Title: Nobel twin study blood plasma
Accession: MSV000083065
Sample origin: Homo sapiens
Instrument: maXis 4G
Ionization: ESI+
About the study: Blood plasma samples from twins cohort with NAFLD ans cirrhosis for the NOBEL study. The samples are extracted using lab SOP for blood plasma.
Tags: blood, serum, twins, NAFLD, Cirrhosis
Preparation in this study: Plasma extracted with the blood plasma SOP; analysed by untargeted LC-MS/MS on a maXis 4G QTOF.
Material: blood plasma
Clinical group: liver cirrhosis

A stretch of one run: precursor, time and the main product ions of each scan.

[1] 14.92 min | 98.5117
peaks = [
    (77.9983, 28),
    (79.0165, 2),
    (81.9383, 2),
    (86.0066, 2),
    (87.0042, 100),
    (88.0070, 3),
    (88.9505, 2),
    (95.0130, 3),
    (96.0091, 52),
    (96.0343, 2),
    (97.0098, 2)
]

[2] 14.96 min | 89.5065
peaks = [
    (77.9988, 30),
    (79.0164, 3),
    (79.9999, 2),
    (81.9369, 19),
    (82.9962, 11),
    (84.9454, 2),
    (85.0467, 2),
    (86.0056, 11),
    (87.0038, 100),
    (88.0019, 4)
]

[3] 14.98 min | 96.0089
peaks = [
    (77.9990, 19),
    (81.9371, 17),
    (82.9978, 5),
    (86.0065, 5),
    (87.0039, 100),
    (88.9528, 2),
    (89.9405, 2),
    (90.9481, 3),
    (93.0013, 2),
    (96.0084, 30)
]

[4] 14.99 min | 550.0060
peaks = [
    (115.9592, 34),
    (133.9711, 13),
    (184.9521, 4),
    (507.9736, 4),
    (508.9811, 13),
    (509.9774, 2),
    (517.0095, 3),
    (517.9808, 4),
    (518.4965, 5),
    (519.0057, 7),
    (523.9467, 2),
    (525.9910, 4),
    (526.9911, 87),
    (527.4955, 22),
    (528.0164, 3),
    (529.4976, 13),
    (529.9943, 3),
    (530.5005, 3),
    (536.9935, 3),
    (537.5016, 11),
    (537.9931, 3),
    (538.4998, 100),
    (538.9974, 29),
    (539.5002, 13),
    (540.0056, 5),
    (540.4877, 4),
    (545.9675, 3),
    (548.4937, 3)
]

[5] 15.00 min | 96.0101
peaks = [
    (77.0366, 2),
    (77.9981, 26),
    (78.9973, 2),
    (79.9388, 3),
    (80.8794, 4),
    (81.9186, 3),
    (81.9376, 16),
    (82.9409, 4),
    (86.0056, 9),
    (87.0036, 100),
    (87.0431, 4),
    (88.9508, 5),
    (90.9461, 5),
    (94.0651, 7),
    (96.0099, 55)
]

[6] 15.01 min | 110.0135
peaks = [
    (77.0019, 1),
    (77.9981, 28),
    (81.9374, 7),
    (82.9952, 4),
    (86.0048, 3),
    (87.0037, 100),
    (88.0029, 4),
    (89.0028, 1),
    (89.9387, 1),
    (90.0076, 2),
    (90.9028, 1),
    (90.9462, 2),
    (95.0101, 2),
    (96.0090, 35),
    (97.0097, 4),
    (97.9322, 3),
    (98.0153, 3),
    (98.9393, 1),
    (99.0127, 10),
    (99.9481, 7),
    (105.0153, 3),
    (106.0136, 2)
]

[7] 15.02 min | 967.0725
peaks = [
    (130.9647, 6),
    (155.9805, 6),
    (166.0325, 6),
    (247.8641, 6),
    (341.9376, 7),
    (356.9441, 7),
    (428.9886, 6),
    (478.6965, 9),
    (533.2071, 6),
    (541.9555, 7),
    (565.9841, 10),
    (677.9744, 11),
    (678.9743, 7),
    (704.5472, 6),
    (744.0551, 6),
    (764.5817, 7),
    (768.6207, 8),
    (769.1757, 8),
    (789.9827, 14),
    (793.0978, 6),
    (794.9725, 6),
    (818.8915, 8),
    (843.4127, 7),
    (848.3727, 9),
    (872.0662, 8),
    (898.6522, 8),
    (922.0103, 100),
    (923.0151, 26)
]

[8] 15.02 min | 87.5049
peaks = [
    (76.9331, 15),
    (76.9995, 70),
    (77.9981, 100),
    (79.9396, 16),
    (81.9360, 63)
]
